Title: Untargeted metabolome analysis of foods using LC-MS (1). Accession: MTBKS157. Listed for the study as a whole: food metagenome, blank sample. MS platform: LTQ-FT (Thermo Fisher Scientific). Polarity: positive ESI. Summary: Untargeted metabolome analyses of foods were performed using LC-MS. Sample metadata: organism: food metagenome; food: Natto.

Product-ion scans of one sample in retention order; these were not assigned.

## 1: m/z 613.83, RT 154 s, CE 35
over 30%:
485.565

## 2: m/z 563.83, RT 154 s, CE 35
over 30%:
296.521

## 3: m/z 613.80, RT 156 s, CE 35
over 30%:
370.633

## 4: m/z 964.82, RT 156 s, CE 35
over 30%:
907.519

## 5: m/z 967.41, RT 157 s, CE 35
over 30%:
712.583,650.859

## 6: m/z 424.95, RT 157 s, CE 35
over 30%:
105.462,228.520

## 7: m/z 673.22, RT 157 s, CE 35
over 30%:
542.026,285.466

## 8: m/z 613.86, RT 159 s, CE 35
over 30%:
342.230

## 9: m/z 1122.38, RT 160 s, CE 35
over 30%:
510.068,364.558,464.409,478.655

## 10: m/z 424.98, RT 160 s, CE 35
over 30%:
350.379

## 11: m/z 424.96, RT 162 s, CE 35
over 30%:
376.491

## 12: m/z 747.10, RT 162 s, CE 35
over 30%:
655.042,348.452

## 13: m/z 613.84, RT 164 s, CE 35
over 30%:
517.947

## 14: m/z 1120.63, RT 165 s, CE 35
over 30%:
886.726

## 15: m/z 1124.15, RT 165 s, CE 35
over 30%:
329.743,791.958,579.987,838.251,1058.578

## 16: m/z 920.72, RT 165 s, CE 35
over 30%:
643.760
10 to 30%:
818.597,311.183

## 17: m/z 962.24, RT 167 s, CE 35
over 30%:
654.124,295.219

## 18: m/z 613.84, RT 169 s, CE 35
over 30%:
225.921,603.442

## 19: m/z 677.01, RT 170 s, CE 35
over 30%:
300.731,609.604

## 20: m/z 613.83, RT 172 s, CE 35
over 30%:
362.629,257.342,253.471

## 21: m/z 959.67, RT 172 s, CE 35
over 30%:
749.360,603.876,297.858,850.072,942.623

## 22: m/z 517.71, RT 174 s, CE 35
over 30%:
515.080

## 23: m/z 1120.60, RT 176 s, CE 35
over 30%:
402.103,958.694,915.930
10 to 30%:
420.557

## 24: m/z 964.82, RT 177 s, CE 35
over 30%:
400.783

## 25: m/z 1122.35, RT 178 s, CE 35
over 30%:
637.642

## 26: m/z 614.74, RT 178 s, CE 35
over 30%:
523.270

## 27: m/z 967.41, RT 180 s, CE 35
over 30%:
446.609,611.427,549.131

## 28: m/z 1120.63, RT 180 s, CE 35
over 30%:
949.698,496.148,1110.952,1061.607

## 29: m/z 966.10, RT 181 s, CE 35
over 30%:
528.339,344.790

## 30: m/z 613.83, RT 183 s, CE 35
over 30%:
361.249,438.019
